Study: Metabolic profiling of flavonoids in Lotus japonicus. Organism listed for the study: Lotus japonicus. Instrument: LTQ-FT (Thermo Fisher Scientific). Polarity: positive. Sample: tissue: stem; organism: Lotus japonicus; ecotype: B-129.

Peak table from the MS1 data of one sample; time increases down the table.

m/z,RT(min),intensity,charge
231.5616,29.53,2.4e4,2
370.1106,29.53,2.3e4,-
1101.6552,29.53,1.8e4,1
760.3356,29.53,1.6e4,-
365.1553,29.55,8.0e4,1
378.0349,29.56,5.9e4,-
454.1182,29.58,2.2e4,-
307.0922,29.58,1.7e4,-
249.2059,29.59,4.1e4,-
387.2013,29.59,2.7e4,-
231.5619,29.61,2.5e4,2
924.2167,29.64,9.2e4,1
443.1312,29.64,8.5e4,2
266.2324,29.64,4.2e4,1
454.1220,29.64,4.0e4,2
443.1259,29.64,3.8e4,2
454.1555,29.64,3.5e4,1
1348.3769,29.64,2.7e4,1
295.4235,29.64,1.9e4,3
451.6439,29.64,1.7e4,2
609.2680,29.65,1.1e5,1
910.2494,29.66,5.1e4,-
260.1148,29.68,5.3e4,-
231.5617,29.69,2.4e4,-
271.1878,29.69,2.0e4,-
909.2221,29.70,6.6e4,-
603.2395,29.70,3.3e4,-
929.2370,29.70,2.7e4,-
910.2114,29.71,3.9e4,-
1299.1267,29.73,7.1e4,-
1299.5269,29.73,7.0e4,-
1083.6077,29.73,6.9e4,-
784.1863,29.73,5.0e4,1
1092.4446,29.73,2.4e4,-
927.8060,29.73,2.4e4,-
1083.0694,29.73,2.0e4,-
928.4937,29.73,2.0e4,-
1082.2721,29.73,1.9e4,-
811.9186,29.73,1.8e4,-
541.5546,29.73,1.8e4,-
541.3875,29.73,1.7e4,3
1299.9306,29.74,1.0e5,-
405.1578,29.74,2.0e4,-
1299.7270,29.75,6.9e4,-
927.9495,29.75,6.6e4,-
376.0380,29.75,6.3e4,-
378.0350,29.75,5.4e4,-
266.2324,29.75,4.5e4,-
1298.7258,29.75,3.4e4,-
541.4715,29.75,1.9e4,-
936.5237,29.75,1.8e4,-
928.9504,29.76,6.5e4,-
936.2433,29.77,3.2e4,-
784.1596,29.77,2.5e4,-
562.8341,29.77,1.7e4,-
1082.4394,29.78,7.1e4,-
929.0935,29.78,4.7e4,-
829.2395,29.78,2.6e4,1
464.1905,29.79,1.0e5,-
426.1370,29.80,3.9e4,-
1300.1282,29.80,2.9e4,-
1083.9368,29.80,6.3e4,-
380.0304,29.80,5.9e4,-
1092.6049,29.80,5.4e4,-
404.1550,29.81,7.1e4,-
936.6671,29.81,2.8e4,-
1300.3270,29.81,1.9e4,-
1101.6546,29.81,1.9e4,-
936.8125,29.82,9.0e4,-
1140.6154,29.82,6.0e4,-
1141.6570,29.83,3.4e4,-
832.3231,29.83,3.4e4,1
1083.7686,29.85,7.7e4,-
936.3833,29.85,5.8e4,-
1336.1397,29.85,2.2e4,-
870.2658,29.86,8.7e4,1
955.3872,29.86,2.2e4,-
1113.6168,29.86,2.1e4,1
955.1012,29.86,1.7e4,-
892.2470,29.87,6.9e4,1
1114.1219,29.88,5.3e4,-
481.1446,29.88,2.5e4,-
1113.9524,29.89,2.9e4,-
810.3755,29.90,1.1e5,-
556.2387,29.90,1.9e4,-
1300.1266,29.91,3.3e4,-
250.2091,29.93,4.3e4,-
1141.6095,29.93,2.6e4,-
466.1769,29.93,2.1e4,-
460.2176,29.94,5.1e4,-
378.0349,29.94,4.8e4,-
271.1878,29.94,1.8e4,-
465.1738,29.98,6.3e4,-
829.2158,29.99,2.2e4,-
603.2395,30.01,2.9e4,1
651.2492,30.01,1.8e4,1
307.0936,30.02,7.8e4,-
570.3269,30.02,2.1e4,-
829.2391,30.03,1.1e5,1
378.0349,30.03,5.5e4,-
851.2211,30.03,3.8e4,1
1289.9112,30.03,1.8e4,-
785.1624,30.05,1.7e4,-
557.1975,30.06,2.3e4,-
784.1861,30.08,1.0e5,1
404.1549,30.08,3.2e4,-
1289.6249,30.08,2.5e4,-
1289.4813,30.08,2.4e4,-
810.3914,30.09,7.0e4,-
1289.1885,30.09,6.8e4,-
481.1292,30.09,3.4e4,-
1289.3377,30.09,2.8e4,-
565.1872,30.09,1.9e4,-
271.1877,30.09,1.6e4,-
379.0365,30.10,3.8e4,-
249.2058,30.11,3.9e4,-
570.1426,30.11,2.3e4,-
266.2324,30.12,4.5e4,-
476.1760,30.12,2.8e4,-
784.1647,30.13,6.5e4,-
481.1285,30.13,4.6e4,-
848.2811,30.15,1.6e4,-
870.3021,30.17,9.3e4,1
611.2860,30.20,1.9e4,-
249.2058,30.22,3.5e4,-
610.2666,30.23,5.4e4,-
1289.0526,30.23,1.7e4,-
266.2324,30.26,4.3e4,-
580.1658,30.28,1.6e4,-
843.2185,30.30,2.3e4,-
1128.4228,30.30,1.8e4,-
330.1960,30.31,3.3e4,-
578.2076,30.31,2.8e4,-
1065.3070,30.33,1.7e4,-
1123.6391,30.34,6.4e4,-
249.2059,30.34,3.6e4,-
1289.1958,30.34,2.0e4,-
838.3836,30.36,2.2e4,1
271.1878,30.37,2.0e4,-
866.0962,30.38,3.2e4,-
570.3265,30.38,1.6e4,-
370.1703,30.39,5.2e4,-
266.2324,30.39,4.8e4,1
550.8482,30.39,1.9e4,-
557.1975,30.41,2.9e4,-
375.1260,30.44,1.7e4,-
370.1706,30.45,7.1e4,-
865.2364,30.45,1.6e4,-
380.0308,30.46,7.5e4,-
843.2547,30.47,3.4e4,1
376.0378,30.50,6.0e4,-
520.2022,30.50,2.7e4,1
843.2184,30.55,1.1e5,1
700.2807,30.55,2.8e4,-
870.3017,30.55,1.9e4,1
525.1595,30.56,4.6e4,-
865.2005,30.56,2.0e4,-
1118.6788,30.56,2.0e4,-
379.0397,30.57,3.5e4,-
788.2602,30.58,3.9e4,1
249.2059,30.58,3.9e4,-
378.0349,30.61,5.8e4,-
562.8430,30.62,1.7e4,-
271.1878,30.64,1.6e4,-
818.2705,30.66,1.7e4,-
431.1204,30.67,1.9e4,2
884.2214,30.67,1.9e4,1
550.8482,30.67,1.8e4,-
271.1877,30.69,1.8e4,-
524.1396,30.70,3.4e4,1
376.0378,30.72,5.5e4,-
873.2653,30.75,3.5e4,1
271.1878,30.77,1.8e4,-
1118.2910,30.82,8.0e4,-
626.1462,30.82,2.9e4,-
277.1409,30.82,2.5e4,-
587.2079,30.83,1.7e4,-
370.1704,30.84,4.3e4,-
605.2187,30.84,3.7e4,1
377.0440,30.85,4.8e4,-
434.1178,30.85,3.1e4,-
540.9432,30.85,2.8e4,-
588.1921,30.86,7.9e4,-
610.1740,30.86,5.1e4,1
249.2059,30.86,4.2e4,-
551.3445,30.89,3.6e4,-
589.1956,30.89,2.6e4,-
1140.6165,30.90,6.0e4,-
1120.6894,30.90,2.3e4,-
378.0349,30.92,5.4e4,-
370.1706,30.94,8.7e4,1
375.1260,30.94,2.3e4,-
727.1715,30.95,6.3e4,1
249.2058,30.95,3.9e4,-
266.2324,30.98,4.7e4,-
271.1878,31.00,1.8e4,-
749.1720,31.03,5.4e4,-
363.6009,31.03,2.4e4,2
1101.6552,31.03,1.9e4,-
749.1899,31.05,9.0e4,1
376.0379,31.05,6.5e4,-
378.0349,31.05,5.8e4,-
363.6044,31.05,5.2e4,2
595.1655,31.05,2.3e4,-
765.1636,31.05,2.1e4,1
1475.3901,31.05,1.7e4,1
238.0708,31.09,1.9e4,-
749.1552,31.10,5.8e4,-
865.2366,31.11,5.7e4,1
843.2304,31.11,1.8e4,-
433.1127,31.13,4.6e4,-
510.1790,31.13,4.1e4,-
249.2059,31.16,3.8e4,-
559.3619,31.17,2.0e4,-
406.2432,31.19,5.4e4,1
380.0317,31.20,6.5e4,-
238.0700,31.21,5.8e4,-
1139.6105,31.21,4.8e4,-
434.1652,31.21,3.8e4,-
266.2324,31.25,4.3e4,1
980.2997,31.25,1.6e4,-
958.3175,31.28,2.9e4,1
812.9905,31.29,2.6e4,-
757.2182,31.31,6.0e4,1
1118.6798,31.31,1.8e4,-
550.8468,31.31,1.7e4,-
378.0350,31.35,5.4e4,1
249.2058,31.38,3.6e4,-
398.2019,31.39,4.6e4,-
1101.6548,31.41,1.9e4,-
420.2230,31.42,2.3e4,-
1126.6354,31.42,2.2e4,-
363.1650,31.42,2.1e4,-
271.1877,31.42,2.1e4,-
633.1430,31.47,3.8e4,1
305.5807,31.47,2.0e4,2
266.2324,31.49,4.6e4,1
249.2059,31.49,4.3e4,1
865.2367,31.52,6.8e4,-
550.1764,31.52,2.2e4,-
249.2058,31.55,3.6e4,-
886.2602,31.55,3.5e4,1
866.2395,31.55,2.4e4,1
271.1878,31.55,1.8e4,-
423.1972,31.60,3.4e4,-
550.8483,31.61,1.8e4,-
378.0349,31.63,5.9e4,1
249.2059,31.63,3.7e4,-
475.2172,31.63,3.3e4,-
451.1235,31.63,1.8e4,-
810.3990,31.64,5.8e4,-
277.1373,31.64,2.9e4,-
480.1685,31.64,4.7e4,1
670.2915,31.64,2.8e4,-
1101.6549,31.64,2.0e4,-
345.1441,31.65,2.9e4,-
260.1142,31.65,2.2e4,-
510.1790,31.67,2.2e4,-
611.1517,31.68,7.1e4,-
810.3895,31.68,5.4e4,-
610.2725,31.70,8.0e4,-
266.2324,31.71,4.5e4,-
774.2811,31.72,3.5e4,-
289.0707,31.73,3.7e4,-
672.2495,31.74,1.7e4,-
749.1895,31.75,2.8e4,1
863.2211,31.75,1.6e4,-
271.1877,31.77,2.0e4,-
266.2324,31.78,4.4e4,-
841.2391,31.80,1.8e4,1
249.2059,31.83,3.7e4,-
633.1424,31.85,1.0e5,1
1243.2951,31.85,8.6e4,1
305.5806,31.85,6.4e4,-
305.5783,31.85,3.0e4,-
649.1164,31.85,2.3e4,-
633.1282,31.86,9.7e4,-
1221.3128,31.86,3.8e4,1
266.2323,31.88,4.7e4,-
1101.6551,31.88,1.6e4,-
378.0349,31.89,5.8e4,-
718.2912,31.92,3.3e4,1
376.0379,31.96,6.8e4,-
679.2230,31.96,6.3e4,1
799.2287,31.96,6.0e4,1
378.0349,31.96,5.5e4,-
249.2059,31.96,3.9e4,-
380.0335,31.97,6.4e4,-
719.2155,31.97,3.3e4,1
821.2108,31.97,2.4e4,1
410.2018,31.99,6.3e4,-
1126.6411,32.00,2.5e4,-
249.2059,32.00,4.0e4,-
410.2019,32.03,6.0e4,1
271.1877,32.03,1.7e4,-
886.2602,32.05,4.0e4,1
393.1754,32.05,1.9e4,-
415.1573,32.05,1.8e4,-
613.1619,32.08,2.1e4,-
550.8478,32.10,1.7e4,-
551.3386,32.11,2.3e4,-
816.9639,32.15,2.6e4,-
378.0349,32.16,5.8e4,-
266.2324,32.16,4.4e4,-
271.1877,32.19,1.9e4,-
857.2703,32.21,3.2e4,1
757.2181,32.22,1.8e4,-
377.0440,32.25,3.8e4,-
266.2324,32.27,4.6e4,-
249.2059,32.27,3.5e4,-
378.0349,32.30,5.1e4,-
480.1684,32.35,4.7e4,1
463.1234,32.39,2.3e4,-
380.0320,32.39,2.0e4,-
249.2059,32.41,3.9e4,1
774.2807,32.43,2.2e4,1
266.2324,32.44,4.3e4,-
918.2631,32.50,2.8e4,-
271.1878,32.54,2.0e4,-
918.3231,32.55,3.7e4,1
896.2812,32.55,3.0e4,1
844.2862,32.55,2.0e4,1
810.3886,32.58,5.4e4,-
249.2059,32.58,3.9e4,-
380.0318,32.58,1.7e4,-
603.2394,32.60,2.2e4,-
644.3122,32.61,4.7e4,1
668.2759,32.61,3.2e4,1
784.2652,32.63,3.9e4,1
649.2689,32.64,3.7e4,-
611.2895,32.64,2.9e4,-
207.1579,32.69,8.9e4,-
814.2759,32.71,5.5e4,1
774.2447,32.71,2.7e4,-
642.2387,32.71,1.6e4,-
376.0379,32.74,6.4e4,-
249.2058,32.74,3.7e4,1
811.9190,32.74,1.9e4,-
378.0349,32.75,5.9e4,-
857.2704,32.77,4.2e4,-
922.2605,32.77,2.2e4,1
1118.6800,32.77,2.1e4,-
266.2323,32.79,4.7e4,-
548.2335,32.80,3.0e4,-
1101.6551,32.82,2.0e4,-
804.2548,32.82,2.0e4,-
1140.6203,32.83,4.1e4,-
411.2065,32.83,1.9e4,-
378.0349,32.83,5.9e4,-
586.2492,32.83,4.3e4,1
410.2019,32.83,3.1e4,-
550.8483,32.83,1.9e4,-
658.2339,32.83,1.7e4,-
591.2045,32.83,1.6e4,-
266.2324,32.85,4.7e4,-
458.2230,32.85,4.5e4,1
393.1755,32.85,1.8e4,-
415.1572,32.86,3.2e4,-
776.2965,32.86,2.0e4,1
814.9615,32.87,2.1e4,-
482.1380,32.87,1.7e4,-
271.1878,32.92,1.7e4,-
914.2555,32.94,5.2e4,1
936.2378,32.94,1.7e4,-
649.1370,32.97,2.9e4,1
627.1552,32.99,1.1e5,1
495.2056,33.00,2.4e4,-
481.1339,33.04,3.5e4,-
235.1803,33.04,1.7e4,-
810.3858,33.05,8.3e4,-
551.3376,33.06,1.7e4,-
582.1533,33.07,2.9e4,-
297.5817,33.08,3.1e4,-
1126.6424,33.09,2.8e4,-
581.1499,33.10,1.0e5,-
668.2759,33.10,7.8e4,1
249.2059,33.10,4.2e4,-
266.2324,33.11,4.3e4,-
271.1878,33.11,2.0e4,-
816.9649,33.12,2.9e4,-
617.1475,33.13,7.4e4,1
744.2706,33.13,6.6e4,1
297.5831,33.13,4.9e4,2
709.2336,33.13,2.7e4,-
633.1213,33.13,2.6e4,1
380.0320,33.13,2.1e4,-
445.1339,33.13,1.8e4,-
1211.3052,33.15,5.8e4,1
266.2323,33.16,3.7e4,-
377.0397,33.17,3.6e4,-
565.1732,33.17,1.6e4,-
378.0349,33.18,5.6e4,-
700.3386,33.18,2.0e4,-
564.1709,33.19,4.2e4,-
477.1965,33.21,1.7e4,-
266.2323,33.22,3.6e4,-
512.2336,33.22,2.8e4,-
380.0341,33.23,6.4e4,-
551.3430,33.26,2.2e4,-
249.2059,33.27,3.9e4,-
